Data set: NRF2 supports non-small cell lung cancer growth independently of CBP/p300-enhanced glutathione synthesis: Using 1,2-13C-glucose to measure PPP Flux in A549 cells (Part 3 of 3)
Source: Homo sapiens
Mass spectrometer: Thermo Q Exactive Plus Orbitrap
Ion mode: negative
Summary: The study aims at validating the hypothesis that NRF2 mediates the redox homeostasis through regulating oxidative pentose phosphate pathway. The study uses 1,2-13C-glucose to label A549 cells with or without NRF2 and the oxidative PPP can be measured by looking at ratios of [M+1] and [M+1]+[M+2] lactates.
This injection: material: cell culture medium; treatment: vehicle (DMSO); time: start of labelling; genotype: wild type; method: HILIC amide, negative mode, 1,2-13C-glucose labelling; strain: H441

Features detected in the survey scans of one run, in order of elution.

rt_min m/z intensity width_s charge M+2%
2.05 198.954 5.6e5 9 - -
2.05 371.104 4.1e5 3 1 29
2.05 238.913 2.9e5 3 - -
2.05 164.839 2.8e5 3 - -
2.05 254.938 2.4e5 2 - -
2.05 170.832 2.2e5 5 - -
2.05 186.924 2.0e5 2 - -
2.05 119.975 1.7e5 4 - -
2.05 277.033 1.6e5 5 - -
2.05 166.017 1.4e5 2 - -
2.05 159.844 1.3e5 4 - -
2.05 273.038 1.3e5 2 - -
2.05 247.041 9.5e4 3 - -
2.05 469.141 9.4e4 5 - -
2.05 118.040 8.8e4 7 - -
2.05 309.101 8.1e4 4 - -
2.05 328.062 7.8e4 4 - -
2.05 357.078 7.8e4 3 - -
2.05 138.030 7.5e4 3 - -
2.05 279.960 7.3e4 2 - -
2.05 167.836 1.3e6 15 - -
2.05 130.956 8.3e5 5 - -
2.05 174.963 4.8e5 2 1 41
2.05 162.841 2.8e5 5 - -
2.05 85.998 2.1e5 41 - -
2.05 149.993 1.9e5 26 - -
2.05 96.968 1.7e5 12 - -
2.05 273.057 1.6e5 8 - -
2.05 173.967 1.5e5 3 - -
2.05 201.036 1.4e5 3 - -
2.05 129.990 1.3e5 7 - -
2.05 195.810 1.1e5 3 - -
2.05 129.892 1.1e5 8 - -
2.05 138.038 1.0e5 6 - -
2.05 323.020 9.6e4 6 - -
2.05 302.064 8.7e4 4 - -
2.05 264.781 7.6e4 3 - -
2.05 306.011 7.6e4 3 - -
2.05 278.758 7.2e4 5 - -
2.05 328.071 7.2e4 2 - -
2.05 239.059 7.2e4 4 - -
2.06 132.899 1.2e6 2 - -
2.06 132.867 1.0e6 3 - -
2.06 160.934 6.5e5 2 - -
2.06 103.972 6.4e5 3 - -
2.06 560.876 3.4e5 13 - -
2.06 159.905 3.2e5 3 - -
2.06 321.023 2.6e5 3 - -
2.06 105.969 2.2e5 3 - -
2.06 173.828 2.0e5 14 - -
2.06 314.995 2.0e5 5 - -
2.06 62.020 1.7e5 71 - -
2.06 168.835 1.5e5 5 - -
2.06 172.829 1.5e5 4 - -
2.06 197.957 1.4e5 9 - -
2.06 171.888 1.2e5 5 - -
2.06 187.060 1.1e5 3 - -
2.06 197.807 1.1e5 5 - -
2.06 253.941 1.0e5 2 - -
2.06 262.784 9.7e4 3 - -
2.06 248.998 9.6e4 6 - -
2.06 323.961 9.5e4 12 - -
2.06 280.938 1.5e5 4 - -
2.06 202.828 1.3e5 3 - -
2.06 121.051 9.4e4 3 - -
2.06 206.822 9.2e4 3 - -
2.06 284.775 8.4e4 6 - -
2.06 237.916 8.0e4 1 - -
2.06 220.799 7.9e4 2 - -
2.07 220.970 4.5e5 9 - -
2.07 222.968 2.8e5 10 - -
2.07 192.958 2.7e5 10 - -
2.07 152.883 1.5e5 5 - -
2.07 204.825 1.4e5 3 - -
2.07 131.889 1.3e5 8 - -
2.07 367.872 8.8e4 9 - -
2.07 385.228 8.4e4 5 - -
2.07 123.901 6.3e5 12 - -
2.07 76.953 2.8e5 8 - -
2.07 364.889 1.6e5 2 - -
2.07 95.980 9.5e4 3 - -
2.07 158.039 8.8e4 3 - -
2.08 137.035 1.2e6 4 - -
2.08 272.883 3.2e5 2 - -
2.08 233.924 1.0e5 3 - -
2.08 273.883 7.9e4 3 - -
2.08 289.908 7.8e4 6 - -
2.08 288.909 5.8e5 4 - -
2.08 116.971 3.5e5 10 - -
2.08 248.850 2.9e5 2 - -
2.08 235.953 2.5e5 3 - -
2.08 78.950 2.0e5 8 - -
2.08 268.901 1.9e5 6 - -
2.08 118.968 1.5e5 9 - -
2.08 290.906 9.4e4 2 - -
2.08 286.912 1.2e6 6 - -
2.08 348.869 9.4e5 7 - -
2.08 209.934 9.4e5 6 1 40
2.08 128.891 7.8e5 3 - -
2.08 180.839 7.3e5 9 - -
2.08 249.100 4.9e5 8 - -
2.08 132.885 3.3e5 8 - -
2.08 212.928 2.8e5 6 - -
2.08 100.932 2.6e5 6 - -
2.08 125.899 2.5e5 4 - -
2.08 336.899 2.2e5 3 - -
2.08 154.946 1.6e5 6 - -
2.08 160.841 1.3e5 8 - -
2.08 234.921 8.7e4 6 - -
2.09 232.924 5.5e5 6 - -
2.09 178.839 5.0e5 9 - -
2.09 236.929 1.8e5 3 - -
2.09 134.944 1.2e5 5 - -
2.09 315.905 1.0e5 5 - -
2.09 335.902 7.1e4 5 - -
2.09 130.888 8.3e5 8 - -
2.09 96.921 5.1e5 8 - -
2.09 172.957 5.1e5 6 - -
2.09 174.953 9.5e4 6 - -
2.10 136.862 2.7e5 8 - -
2.10 562.874 1.5e5 11 - -
2.10 134.899 1.2e5 5 - -
2.10 157.050 1.0e5 10 - -
2.10 194.955 9.3e4 9 - -
2.10 124.990 4.2e5 6 - -
2.10 277.978 1.2e5 9 - -
2.10 248.948 8.5e4 4 - -
2.11 178.842 9.5e5 9 - -
2.11 311.912 2.1e5 6 - -
2.11 346.872 1.3e6 8 - -
2.11 251.945 1.8e5 4 - -
2.11 333.916 1.5e5 4 - -
2.11 170.910 1.3e5 6 - -
2.11 173.957 7.6e4 5 - -
2.11 275.053 7.1e4 8 - -
2.12 312.908 7.9e5 6 1 52
2.12 300.968 1.6e5 6 - -
2.12 153.030 1.2e5 13 - -
2.12 199.953 8.4e4 7 - -
2.12 176.842 1.3e6 9 - -
2.12 132.867 1.2e6 3 - -
2.12 134.864 6.3e5 8 - -
2.12 331.919 4.1e5 5 - -
2.12 350.867 2.1e5 7 - -
2.12 168.913 1.7e5 8 - -
2.12 134.888 1.1e5 4 - -
2.12 386.944 9.0e4 6 - -
2.12 156.944 8.0e4 5 - -
2.12 332.916 7.1e5 5 - -
2.12 276.931 3.1e5 5 - -
2.12 135.944 2.7e5 7 - -
2.12 259.936 1.9e5 7 - -
2.12 257.924 1.8e5 4 - -
2.12 166.983 1.1e5 10 - -
2.12 190.923 8.0e4 4 - -
2.13 148.863 5.0e5 7 - -
2.13 329.923 4.2e5 5 - -
2.13 234.931 1.1e5 7 - -
2.13 137.939 1.1e5 9 - -
2.13 132.867 1.1e6 3 - -
2.13 130.956 8.4e5 6 - -
2.13 258.921 6.4e5 5 - -
2.13 250.981 4.9e5 7 - -
2.13 155.865 3.1e5 10 - -
2.13 159.938 2.4e5 10 - -
2.13 250.945 2.2e5 4 - -
2.13 70.945 2.1e5 8 - -
2.13 125.899 1.8e5 3 - -
2.13 259.920 1.4e5 4 - -
2.13 182.836 1.3e5 8 - -
2.13 190.970 8.2e4 9 - -
2.13 277.931 7.7e4 4 - -
2.13 214.968 7.2e4 3 - -
2.14 146.866 1.4e6 7 - -
2.14 72.942 1.7e5 7 - -
2.14 252.941 5.2e5 9 - -
2.14 257.939 5.0e5 8 - -
2.14 275.935 1.1e5 5 - -
2.14 222.990 8.4e4 4 - -
2.15 248.846 4.5e5 7 - -
2.15 471.943 3.8e5 8 - -
2.15 278.975 1.8e5 10 - -
2.15 127.896 1.1e5 10 - -
2.15 66.008 1.1e5 25 - -
2.15 118.899 8.6e4 9 - -
2.15 140.975 7.2e4 2 - -
2.15 108.901 6.4e5 7 - -
2.15 110.898 4.4e5 8 - -
2.15 252.978 2.3e5 7 - -
2.15 125.899 1.9e5 2 - -
2.15 153.868 4.4e5 10 - -
2.15 132.953 3.5e5 10 - -
2.15 61.019 1.3e5 2 - -
2.15 112.895 9.9e4 2 - -
2.16 235.953 2.7e5 2 - -
2.16 287.911 2.0e5 6 - -
2.16 162.838 1.2e5 7 - -
2.16 125.899 2.1e5 3 - -
2.17 327.067 1.9e5 4 - -
2.17 134.843 1.4e5 5 - -
